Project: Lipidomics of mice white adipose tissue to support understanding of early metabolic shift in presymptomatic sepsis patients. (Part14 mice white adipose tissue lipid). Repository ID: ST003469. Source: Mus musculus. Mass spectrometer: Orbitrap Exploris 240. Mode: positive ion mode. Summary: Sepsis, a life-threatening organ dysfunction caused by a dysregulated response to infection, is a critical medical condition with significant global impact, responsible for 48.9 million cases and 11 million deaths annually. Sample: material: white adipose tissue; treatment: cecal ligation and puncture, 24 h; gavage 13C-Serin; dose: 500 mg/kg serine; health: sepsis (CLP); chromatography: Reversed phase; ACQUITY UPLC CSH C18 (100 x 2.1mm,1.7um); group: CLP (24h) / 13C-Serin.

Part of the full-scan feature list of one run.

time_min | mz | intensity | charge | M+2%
2.62 | 547.402 | 1.7e6 | 1 | 8
2.62 | 474.313 | 7.0e5 | 1 | -
2.62 | 519.371 | 4.5e5 | 1 | -
2.62 | 464.126 | 3.4e5 | 1 | 24
2.62 | 533.387 | 2.0e5 | 1 | -
2.67 | 519.139 | 2.4e5 | 1 | 33
2.68 | 410.399 | 1.8e6 | 1 | 4
2.68 | 293.248 | 6.4e5 | 1 | -
2.69 | 690.140 | 1.9e5 | 1 | 46
2.71 | 328.321 | 5.1e5 | 1 | -
2.73 | 407.316 | 2.7e5 | 1 | -
2.74 | 447.308 | 6.0e5 | 1 | -
2.74 | 463.282 | 4.5e5 | 1 | 7
2.76 | 442.353 | 5.4e5 | 1 | 7
2.76 | 530.376 | 3.4e5 | 1 | -
2.76 | 454.426 | 2.7e5 | 1 | -
2.76 | 456.405 | 1.9e5 | 1 | -
2.77 | 498.395 | 2.1e5 | 1 | -
2.77 | 425.305 | 1.9e5 | 1 | -
2.83 | 415.342 | 3.9e5 | 1 | -
2.83 | 455.334 | 3.4e5 | 1 | -
2.89 | 304.300 | 1.9e5 | - | -
2.93 | 281.052 | 7.9e5 | - | -
2.93 | 268.978 | 7.8e5 | - | -
2.95 | 642.210 | 2.6e6 | 1 | 36
2.95 | 299.062 | 2.1e6 | - | -
2.95 | 597.155 | 1.8e6 | - | -
2.95 | 297.083 | 1.6e6 | - | -
2.95 | 429.088 | 1.4e6 | - | -
2.95 | 359.028 | 1.0e6 | - | -
2.95 | 672.205 | 1.0e6 | - | -
2.95 | 227.451 | 9.7e5 | - | -
2.95 | 207.033 | 8.5e5 | - | -
2.95 | 248.059 | 6.6e5 | - | -
2.96 | 655.206 | 1.1e6 | - | -
2.96 | 673.205 | 8.3e5 | - | -
2.96 | 227.022 | 8.0e5 | - | -
2.97 | 335.258 | 1.9e6 | - | -
2.97 | 669.219 | 8.8e5 | - | -
2.97 | 238.099 | 7.4e5 | - | -
